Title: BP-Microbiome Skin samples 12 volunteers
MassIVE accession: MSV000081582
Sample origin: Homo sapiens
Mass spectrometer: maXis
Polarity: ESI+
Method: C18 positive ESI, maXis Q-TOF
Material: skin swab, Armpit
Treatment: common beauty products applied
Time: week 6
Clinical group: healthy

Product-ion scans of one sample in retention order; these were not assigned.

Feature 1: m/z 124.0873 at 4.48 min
{"ms2": [[82.025,0.110],[124.087,1.000]]}

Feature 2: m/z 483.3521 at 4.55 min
{"ms2": [[99.080,0.516],[115.072,0.438],[117.090,0.562],[149.024,0.392],[159.130,0.346],[164.111,0.464],[175.132,0.556],[175.153,0.458],[177.054,0.346],[205.004,0.346],[233.173,0.667],[255.212,0.359],[291.219,0.516],[300.001,0.431],[353.854,0.386],[481.232,0.614],[481.267,0.444],[483.359,1.000]]}

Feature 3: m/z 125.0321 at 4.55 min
{"ms2": [[84.960,1.000],[102.972,0.621],[108.044,0.955],[125.033,0.667]]}

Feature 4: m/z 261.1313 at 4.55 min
{"ms2": [[162.029,0.679],[182.064,0.550],[186.058,0.413],[189.132,0.596],[195.111,0.468],[203.031,0.642],[204.032,0.440],[238.032,0.312],[261.129,1.000]]}

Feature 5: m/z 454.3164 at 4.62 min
{"ms2": [[87.068,0.404],[99.043,0.321],[99.079,0.327],[100.088,0.410],[139.075,0.353],[142.936,0.327],[144.096,0.314],[162.098,0.442],[209.008,0.295],[209.089,0.340],[212.935,0.346],[251.195,0.410],[265.109,0.295],[307.132,0.308],[359.343,0.308],[359.999,0.321],[437.232,0.385],[454.318,1.000]]}

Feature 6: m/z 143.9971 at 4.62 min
{"ms2": [[83.020,0.559],[84.960,0.847],[103.955,0.541],[104.004,0.478],[108.133,0.504],[116.002,0.396],[121.969,0.342],[122.019,0.595],[127.077,0.478],[143.998,1.000]]}

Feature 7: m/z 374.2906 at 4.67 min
{"ms2": [[113.058,0.143],[147.116,0.299],[161.097,0.208],[162.009,0.208],[169.847,0.026],[187.131,0.268],[223.096,0.229],[236.911,0.203],[257.114,0.143],[286.215,0.151],[287.093,0.273],[304.192,0.195],[312.945,0.186],[317.250,0.182],[337.235,0.277],[372.246,0.125],[374.288,1.000]]}

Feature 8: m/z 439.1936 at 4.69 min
{"ms2": [[103.041,0.227],[131.973,0.288],[140.068,0.252],[147.116,0.318],[150.097,0.247],[159.137,0.369],[160.981,0.227],[188.193,0.344],[241.965,0.263],[243.064,0.283],[284.033,0.227],[304.889,0.288],[335.157,0.202],[337.052,0.222],[352.196,0.318],[437.198,0.237],[437.257,0.212],[439.195,1.000]]}

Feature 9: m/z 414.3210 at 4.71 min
{"ms2": [[107.963,0.174],[109.063,0.171],[133.099,0.198],[139.112,0.211],[144.101,0.178],[148.137,0.174],[151.114,0.171],[155.066,0.191],[156.018,0.245],[164.118,0.195],[181.086,0.211],[195.072,0.221],[214.123,0.238],[235.173,0.228],[235.216,0.178],[359.203,0.174],[412.299,0.329],[414.322,1.000]]}

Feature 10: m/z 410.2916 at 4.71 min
{"ms2": [[99.082,0.214],[107.084,0.240],[123.113,0.191],[133.104,0.168],[139.114,0.149],[169.099,0.172],[191.173,0.194],[203.173,0.165],[249.185,0.152],[266.817,0.152],[269.040,0.207],[306.933,0.146],[312.081,0.191],[324.937,0.139],[351.220,0.181],[353.125,0.149],[366.987,0.155],[410.287,1.000]]}

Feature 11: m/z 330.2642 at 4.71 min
{"ms2": [[85.028,0.211],[99.044,0.207],[150.096,0.179],[158.947,0.255],[167.106,0.223],[176.087,0.207],[183.068,0.291],[194.040,0.279],[225.970,0.219],[251.119,0.183],[260.135,0.191],[269.180,0.223],[272.182,0.219],[272.924,0.179],[277.068,0.191],[320.107,0.203],[328.248,0.243],[330.267,1.000]]}

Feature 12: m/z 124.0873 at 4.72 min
{"ms2": [[91.030,0.324],[105.032,0.233],[106.073,0.210],[107.067,0.251],[111.031,0.379],[120.959,0.219],[124.087,1.000]]}

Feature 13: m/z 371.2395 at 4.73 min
{"ms2": [[123.076,0.055],[123.118,0.073],[124.081,0.088],[125.093,0.061],[140.068,0.084],[163.106,0.113],[240.230,0.093],[242.148,0.093],[260.915,0.071],[279.229,0.055],[286.891,0.103],[311.246,0.065],[332.894,0.113],[353.272,0.076],[355.190,0.096],[368.989,0.111],[369.317,0.065],[371.241,1.000]]}

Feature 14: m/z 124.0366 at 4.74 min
{"ms2": [[123.076,0.183],[124.037,0.477],[124.085,1.000]]}

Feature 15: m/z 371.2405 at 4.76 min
{"ms2": [[81.066,0.081],[107.085,0.069],[125.031,0.076],[141.091,0.093],[171.116,0.141],[176.074,0.095],[227.173,0.108],[231.121,0.081],[235.125,0.077],[240.230,0.089],[329.185,0.129],[338.225,0.077],[343.937,0.089],[355.266,0.072],[356.241,0.086],[369.306,0.074],[369.358,0.084],[371.241,1.000]]}

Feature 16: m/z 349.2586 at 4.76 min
{"ms2": [[101.067,0.273],[113.060,1.000],[130.046,0.280],[151.092,0.413],[157.123,0.300],[167.058,0.187],[172.928,0.040],[240.088,0.273],[242.234,0.247],[251.948,0.200],[278.247,0.280],[281.223,0.380],[290.187,0.360],[290.228,0.387],[292.742,0.133],[314.234,0.240],[326.096,0.300]]}

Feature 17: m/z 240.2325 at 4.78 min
{"ms2": [[95.085,0.139],[101.063,0.137],[133.965,0.105],[135.833,0.092],[148.087,0.083],[172.072,0.139],[178.966,0.092],[179.094,0.124],[183.168,0.099],[196.140,0.086],[200.121,0.049],[200.163,0.064],[240.232,1.000]]}

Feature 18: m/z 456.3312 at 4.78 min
{"ms2": [[101.061,0.225],[119.975,0.191],[123.113,0.185],[131.107,0.155],[133.090,0.155],[150.999,0.135],[159.120,0.171],[189.148,0.188],[195.089,0.135],[226.784,0.146],[271.881,0.174],[305.917,0.132],[326.771,0.143],[376.168,0.163],[407.339,0.135],[421.016,0.138],[448.245,0.171],[456.333,1.000]]}

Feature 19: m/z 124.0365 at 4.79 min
{"ms2": [[91.025,0.885],[106.947,1.000],[124.035,0.804]]}

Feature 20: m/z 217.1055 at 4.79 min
{"ms2": [[90.978,0.292],[128.074,0.370],[188.005,0.370],[192.962,0.468],[194.964,0.390],[200.127,0.318],[217.106,1.000]]}

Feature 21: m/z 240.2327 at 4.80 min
{"ms2": [[123.118,0.194],[124.110,0.208],[179.112,0.265],[180.127,0.280],[203.096,0.185],[209.120,0.218],[222.185,0.109],[231.798,0.047],[232.086,0.133],[233.035,0.066],[235.060,0.190],[240.233,1.000]]}

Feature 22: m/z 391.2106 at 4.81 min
{"ms2": [[143.095,0.139],[149.029,0.101],[168.038,0.167],[170.999,0.086],[182.037,0.093],[191.166,0.112],[209.118,0.057],[231.169,0.093],[256.222,0.099],[263.248,0.103],[290.878,0.034],[315.002,0.099],[317.176,0.070],[333.118,0.114],[359.180,0.131],[389.246,0.133],[389.324,0.131],[391.209,1.000]]}

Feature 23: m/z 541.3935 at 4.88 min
{"ms2": [[117.089,1.000],[175.133,0.407],[176.134,0.243],[184.074,0.535],[189.113,0.300],[225.149,0.296],[233.173,0.510],[365.184,0.210],[365.290,0.255],[413.941,0.218],[423.218,0.243],[432.485,0.247],[433.942,0.214],[437.057,0.230],[486.291,0.210],[498.483,0.317],[507.505,0.226],[514.196,0.230]]}

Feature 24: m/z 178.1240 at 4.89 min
{"ms2": [[91.058,0.395],[117.069,0.316],[162.964,0.028],[172.980,0.093],[175.078,0.284],[178.126,1.000]]}

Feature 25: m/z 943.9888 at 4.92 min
{"ms2": [[157.090,0.193],[163.073,0.288],[199.051,0.215],[237.110,0.193],[343.215,0.227],[347.218,0.266],[480.827,0.245],[486.659,0.313],[494.978,0.223],[554.717,0.206],[610.842,0.240],[631.202,0.193],[666.091,0.227],[707.105,0.245],[811.032,0.193],[840.887,0.292],[911.314,0.240],[943.993,1.000]]}

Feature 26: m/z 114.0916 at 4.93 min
{"ms2": [[86.058,0.274],[114.091,1.000]]}

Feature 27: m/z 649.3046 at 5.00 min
{"ms2": [[118.002,0.351],[146.100,0.260],[155.069,0.438],[173.084,0.260],[217.106,0.255],[247.969,0.264],[295.199,0.226],[298.141,0.322],[317.098,0.322],[320.961,0.298],[338.266,0.385],[389.171,0.370],[404.251,0.322],[457.011,0.264],[562.342,0.274],[605.259,0.245],[607.285,0.240],[649.303,1.000]]}

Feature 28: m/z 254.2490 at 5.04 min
{"ms2": [[83.020,0.488],[97.100,0.368],[123.054,0.456],[133.087,0.456],[135.120,0.320],[136.004,0.384],[138.903,0.336],[156.971,0.280],[191.174,0.320],[195.014,0.496],[195.105,0.328],[195.139,0.432],[219.126,0.224],[224.243,0.544],[227.191,0.424],[237.122,0.264],[239.153,0.264],[254.247,1.000]]}

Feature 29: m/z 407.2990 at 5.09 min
{"ms2": [[97.064,0.487],[99.079,0.686],[115.075,0.519],[117.091,0.461],[135.118,0.333],[147.027,0.346],[157.120,1.000],[158.128,0.423],[175.134,0.397],[210.154,0.455],[216.166,0.378],[222.903,0.442],[233.178,0.353],[237.107,0.346],[361.165,0.397],[383.977,0.461],[389.241,0.410],[407.301,0.494]]}

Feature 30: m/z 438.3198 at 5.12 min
{"ms2": [[99.076,0.149],[133.083,0.124],[135.113,0.124],[149.134,0.126],[165.978,0.149],[173.996,0.124],[179.141,0.128],[202.114,0.145],[229.944,0.121],[230.246,0.126],[241.205,0.138],[277.214,0.133],[290.959,0.128],[293.028,0.126],[320.296,0.130],[335.721,0.138],[361.244,0.172],[438.320,1.000]]}

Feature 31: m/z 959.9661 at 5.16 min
{"ms2": [[170.934,0.243],[304.285,0.223],[329.168,0.281],[365.195,0.228],[366.279,0.233],[370.996,0.228],[446.823,0.219],[498.709,0.277],[546.814,0.189],[569.254,0.223],[610.140,0.204],[672.932,0.228],[792.709,0.194],[868.637,0.219],[878.224,0.204],[916.440,0.272],[958.024,0.228],[959.968,1.000]]}

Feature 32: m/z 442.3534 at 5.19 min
{"ms2": [[85.037,0.544],[185.081,1.000],[236.134,0.779],[237.113,0.544],[237.144,0.897],[244.952,0.662],[263.235,0.765],[283.233,0.515],[343.009,0.603],[358.002,0.882],[366.165,0.882],[370.330,0.559],[382.140,0.632],[399.013,0.588],[402.052,0.588],[424.970,0.559],[425.306,0.779],[439.317,0.544]]}

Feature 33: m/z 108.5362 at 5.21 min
{"ms2": [[96.006,0.330],[98.011,0.391],[98.510,1.000],[106.037,0.259]]}

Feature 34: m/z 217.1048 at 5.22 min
{"ms2": [[92.974,0.060],[120.056,0.165],[177.091,0.211],[201.152,0.162],[217.106,1.000]]}

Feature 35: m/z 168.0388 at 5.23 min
{"ms2": [[84.958,0.651],[85.100,0.528],[98.061,0.726],[124.081,0.491],[128.935,0.557],[143.996,1.000],[151.013,0.509],[151.075,0.377],[151.094,0.679],[162.007,0.509],[168.038,1.000]]}

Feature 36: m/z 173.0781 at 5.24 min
{"ms2": [[116.073,0.293],[132.005,0.232],[143.991,0.101],[150.033,0.399],[155.042,0.247],[173.076,1.000]]}

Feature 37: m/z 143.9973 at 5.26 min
{"ms2": [[84.960,0.353],[101.071,0.639],[102.060,0.484],[104.004,0.377],[111.115,0.279],[121.969,0.451],[122.017,1.000],[125.988,0.402],[143.998,0.517]]}

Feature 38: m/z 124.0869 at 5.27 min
{"ms2": [[91.029,0.525],[107.044,0.534],[124.089,1.000]]}

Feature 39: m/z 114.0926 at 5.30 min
{"ms2": [[113.030,0.273],[114.024,0.279],[114.093,1.000],[114.126,0.267],[114.151,0.128]]}

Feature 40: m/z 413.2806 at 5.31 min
{"ms2": [[85.028,0.271],[103.053,0.177],[107.085,0.250],[111.054,0.224],[119.086,1.000],[120.088,0.207],[132.986,0.190],[134.029,0.250],[135.079,0.349],[201.183,0.259],[279.156,0.228],[281.133,0.216],[283.169,0.289],[297.228,0.228],[310.286,0.177],[312.292,0.228],[395.300,0.220],[411.195,0.289]]}

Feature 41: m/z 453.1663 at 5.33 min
{"ms2": [[99.048,0.078],[101.057,0.112],[107.085,0.071],[257.156,0.093],[268.861,0.076],[307.003,0.085],[308.324,0.097],[333.997,0.079],[335.874,0.104],[349.069,0.073],[353.821,0.078],[393.303,0.078],[404.987,0.076],[410.269,0.074],[439.333,0.188],[451.156,0.090],[451.271,0.121],[453.167,1.000]]}

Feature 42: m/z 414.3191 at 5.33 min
{"ms2": [[91.056,0.257],[95.090,0.122],[97.099,0.128],[108.091,0.150],[117.088,0.137],[119.086,1.000],[120.071,0.152],[120.089,0.172],[135.082,0.304],[147.065,0.115],[225.009,0.150],[282.143,0.122],[283.096,0.126],[283.173,0.107],[318.885,0.124],[395.131,0.154],[395.302,0.333],[414.323,0.522]]}

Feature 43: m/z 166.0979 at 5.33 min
{"ms2": [[84.960,0.188],[109.106,0.521],[120.083,0.342],[124.084,0.752],[125.983,0.692],[127.151,0.385],[131.070,0.436],[132.858,0.205],[143.996,0.427],[162.001,0.367],[166.095,1.000]]}

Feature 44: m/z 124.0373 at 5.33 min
{"ms2": [[79.023,0.459],[81.978,0.156],[91.023,0.560],[101.904,0.119],[124.036,1.000]]}

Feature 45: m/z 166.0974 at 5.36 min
{"ms2": [[102.942,0.249],[119.977,0.130],[120.082,0.535],[121.088,0.130],[123.137,0.171],[124.088,0.387],[125.095,0.175],[125.990,0.309],[140.030,0.164],[140.049,0.067],[143.998,0.334],[149.019,0.201],[149.063,0.268],[151.092,0.204],[162.004,0.175],[166.099,1.000]]}

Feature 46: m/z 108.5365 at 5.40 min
{"ms2": [[98.011,0.504],[98.509,1.000]]}

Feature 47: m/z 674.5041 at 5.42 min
{"ms2": [[101.095,0.140],[115.075,0.129],[115.953,0.121],[117.093,0.424],[118.095,0.113],[175.132,0.148],[200.949,0.115],[217.097,0.117],[233.179,0.267],[268.268,0.127],[367.270,0.190],[490.847,0.142],[495.000,0.119],[558.845,0.129],[657.475,0.407],[659.481,0.111],[667.975,0.109],[674.503,1.000]]}

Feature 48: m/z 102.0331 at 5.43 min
{"ms2": [[79.025,0.484],[88.022,1.000]]}

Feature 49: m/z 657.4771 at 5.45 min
{"ms2": [[117.091,0.633],[117.109,0.408],[118.097,0.293],[159.143,0.361],[175.135,1.000],[210.047,0.293],[217.182,0.298],[233.176,0.534],[318.303,0.335],[338.141,0.314],[393.000,0.293],[407.300,0.785],[425.704,0.340],[444.687,0.293],[448.922,0.298],[466.958,0.325],[469.272,0.309],[657.485,0.555]]}

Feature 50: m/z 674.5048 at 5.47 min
{"ms2": [[117.092,0.418],[156.933,0.078],[159.138,0.072],[175.131,0.199],[221.141,0.077],[233.175,0.155],[236.196,0.078],[256.965,0.066],[291.216,0.090],[349.258,0.063],[353.006,0.066],[407.297,0.074],[425.314,0.071],[584.307,0.066],[657.478,0.322],[658.491,0.067],[659.490,0.080],[674.506,1.000]]}

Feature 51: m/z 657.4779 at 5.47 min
{"ms2": [[115.075,0.277],[117.089,0.975],[118.094,0.355],[175.134,1.000],[176.138,0.471],[215.157,0.252],[233.117,0.260],[233.176,0.636],[244.081,0.240],[340.271,0.281],[349.261,0.463],[412.256,0.256],[465.353,0.240],[472.058,0.285],[483.363,0.401],[489.224,0.236],[612.111,0.289],[657.482,0.298]]}

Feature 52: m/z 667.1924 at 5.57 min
{"ms2": [[163.111,0.107],[335.208,0.105],[337.099,0.156],[338.104,0.103],[339.088,0.118],[348.134,0.133],[351.174,0.099],[353.017,0.096],[353.080,1.000],[353.133,0.135],[354.080,0.330],[355.082,0.096],[372.023,0.111],[382.086,0.103],[465.168,0.116],[468.858,0.118],[607.957,0.131],[665.440,0.103]]}

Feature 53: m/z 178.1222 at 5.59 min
{"ms2": [[119.049,0.383],[135.090,0.409],[136.071,0.302],[137.094,0.322],[164.126,0.289],[178.119,1.000]]}

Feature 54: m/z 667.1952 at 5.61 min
{"ms2": [[161.115,0.344],[215.143,0.496],[229.080,0.382],[282.280,0.420],[292.100,0.397],[319.226,0.382],[337.105,0.542],[344.122,0.443],[353.077,1.000],[354.082,0.847],[356.075,0.397],[369.054,0.344],[401.869,0.351],[437.116,0.351],[527.621,0.519],[609.281,0.504],[663.263,0.427],[665.486,0.359]]}

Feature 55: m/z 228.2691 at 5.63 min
{"ms2": [[83.103,0.024],[107.079,0.086],[117.079,0.100],[124.086,0.053],[125.040,0.072],[126.026,0.071],[137.089,0.039],[143.084,0.019],[149.056,0.105],[151.033,0.058],[154.878,0.022],[171.100,0.092],[183.106,0.080],[186.061,0.092],[204.970,0.097],[209.187,0.063],[228.269,1.000]]}

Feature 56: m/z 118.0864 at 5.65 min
{"ms2": [[117.079,0.125],[118.086,1.000],[118.330,0.051],[118.419,0.053]]}

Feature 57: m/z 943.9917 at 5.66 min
{"ms2": [[137.870,0.191],[168.035,0.200],[204.905,0.268],[259.072,0.255],[322.273,0.214],[323.187,0.223],[393.185,0.218],[467.787,0.218],[468.179,0.214],[469.793,0.186],[602.202,0.241],[603.520,0.227],[633.226,0.214],[718.159,0.191],[720.889,0.241],[846.424,0.327],[871.552,0.259],[943.997,1.000]]}

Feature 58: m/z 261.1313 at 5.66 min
{"ms2": [[80.948,0.137],[85.063,0.135],[90.976,0.152],[143.996,0.120],[162.009,0.140],[168.038,0.123],[169.086,0.115],[184.095,0.152],[189.116,0.135],[201.135,0.132],[203.033,0.304],[209.814,0.179],[221.045,0.152],[237.119,0.177],[243.163,0.127],[245.138,0.125],[256.060,0.145],[261.130,1.000]]}

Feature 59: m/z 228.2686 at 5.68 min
{"ms2": [[109.100,0.094],[140.075,0.068],[151.041,0.133],[158.969,0.118],[163.940,0.161],[169.086,0.080],[176.158,0.126],[177.949,0.104],[187.174,0.116],[205.184,0.129],[209.155,0.074],[213.118,0.147],[228.268,1.000]]}

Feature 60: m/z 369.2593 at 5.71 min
{"ms2": [[85.028,0.376],[101.059,0.323],[123.089,0.384],[172.074,0.384],[211.207,0.331],[235.109,0.308],[253.171,0.301],[261.072,0.308],[268.259,1.000],[275.248,0.376],[296.236,0.316],[309.173,0.286],[313.238,0.338],[326.146,0.301],[329.013,0.293],[335.255,0.428],[367.196,0.338],[367.265,0.436]]}

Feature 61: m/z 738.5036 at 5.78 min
{"ms2": [[115.113,0.163],[143.103,0.082],[156.043,0.085],[163.996,0.075],[172.092,0.079],[173.150,0.078],[309.236,0.079],[317.169,0.075],[395.269,0.073],[465.203,0.078],[527.794,0.088],[594.877,0.101],[645.551,0.078],[692.853,0.104],[721.466,0.082],[735.264,0.075],[735.481,0.078],[738.503,1.000]]}

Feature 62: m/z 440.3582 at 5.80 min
{"ms2": [[95.090,0.187],[101.880,0.187],[115.113,0.832],[117.091,0.292],[145.052,0.184],[164.167,0.253],[173.153,0.708],[174.157,0.178],[185.126,0.175],[217.206,0.190],[231.196,0.193],[233.172,0.163],[295.189,0.157],[423.335,1.000],[424.330,0.181],[426.976,0.226],[438.317,0.193],[440.364,0.208]]}

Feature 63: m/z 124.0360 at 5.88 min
{"ms2": [[123.056,0.111],[123.091,0.225],[124.035,0.327],[124.087,1.000]]}

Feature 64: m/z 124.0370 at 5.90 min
{"ms2": [[89.985,0.162],[100.903,0.221],[124.036,1.000]]}

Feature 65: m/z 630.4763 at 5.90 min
{"ms2": [[131.104,0.254],[162.977,0.273],[177.112,0.234],[184.052,0.220],[189.147,0.282],[190.153,0.282],[202.038,0.234],[210.116,0.268],[254.932,0.244],[426.307,0.263],[451.297,0.234],[486.361,0.258],[498.154,0.249],[531.202,0.287],[579.277,0.249],[606.767,0.282],[613.444,0.359],[630.479,1.000]]}

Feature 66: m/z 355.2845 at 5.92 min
{"ms2": [[83.083,0.413],[85.063,0.447],[93.089,0.453],[95.085,0.433],[105.069,0.373],[123.122,0.473],[133.113,0.460],[164.149,0.407],[189.154,0.393],[203.091,0.380],[205.164,0.420],[245.231,0.580],[263.235,1.000],[264.238,0.447],[270.101,0.453],[331.191,0.467],[331.305,0.527],[332.197,0.773]]}

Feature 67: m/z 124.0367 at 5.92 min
{"ms2": [[101.117,0.088],[124.038,1.000]]}

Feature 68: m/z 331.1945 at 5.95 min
{"ms2": [[109.100,0.593],[149.062,0.444],[153.095,0.454],[167.204,0.296],[203.056,0.380],[223.063,0.481],[235.200,0.398],[250.939,0.676],[259.943,0.315],[262.890,0.444],[270.208,0.333],[271.229,0.509],[290.160,0.435],[299.213,0.565],[310.314,0.444],[313.090,0.306],[313.259,0.352],[331.194,1.000]]}

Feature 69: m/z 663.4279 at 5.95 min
{"ms2": [[102.061,0.330],[147.012,0.251],[171.116,0.372],[196.878,0.230],[207.130,0.377],[306.763,0.225],[326.968,0.246],[341.181,0.236],[393.126,0.220],[405.151,0.351],[428.007,0.267],[452.150,0.314],[501.056,0.251],[523.333,0.241],[585.711,0.246],[619.020,0.283],[660.976,0.288],[663.430,1.000]]}

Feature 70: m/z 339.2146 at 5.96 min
{"ms2": [[123.076,0.263],[125.035,0.232],[138.136,0.191],[174.973,0.077],[200.020,0.098],[203.008,0.242],[216.109,0.144],[223.033,0.371],[239.953,0.160],[269.072,0.180],[279.106,0.201],[293.120,0.180],[297.170,0.155],[322.323,0.278],[337.098,0.351],[337.129,0.227],[339.213,1.000]]}

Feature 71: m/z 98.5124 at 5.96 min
{"ms2": [[98.015,0.526],[98.511,1.000]]}

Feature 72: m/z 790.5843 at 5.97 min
{"ms2": [[117.090,0.933],[175.127,0.299],[175.146,0.445],[182.083,0.335],[227.197,0.360],[233.178,0.360],[263.055,0.293],[357.156,0.329],[395.289,0.342],[544.020,0.287],[553.080,0.396],[564.597,0.439],[666.445,0.402],[672.231,0.342],[757.005,0.342],[773.599,0.305],[781.345,0.335],[790.594,1.000]]}

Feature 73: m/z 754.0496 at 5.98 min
{"ms2": [[115.075,0.463],[115.110,0.537],[173.150,1.000],[233.168,0.418],[243.181,0.478],[269.712,0.455],[271.229,0.522],[365.009,0.410],[388.269,0.418],[395.289,0.448],[400.817,0.381],[413.199,0.567],[420.119,0.388],[476.890,0.388],[651.093,0.418],[751.422,0.410],[751.566,0.821],[751.649,0.478]]}

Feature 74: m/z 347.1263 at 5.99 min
{"ms2": [[101.966,0.183],[168.949,0.196],[169.088,0.173],[171.124,0.170],[192.187,0.202],[196.126,0.170],[224.860,0.259],[252.115,0.199],[284.288,0.192],[289.209,0.199],[292.294,0.180],[310.321,0.224],[328.084,0.170],[328.138,0.230],[328.326,0.192],[329.327,0.164],[345.232,0.186],[347.124,1.000]]}
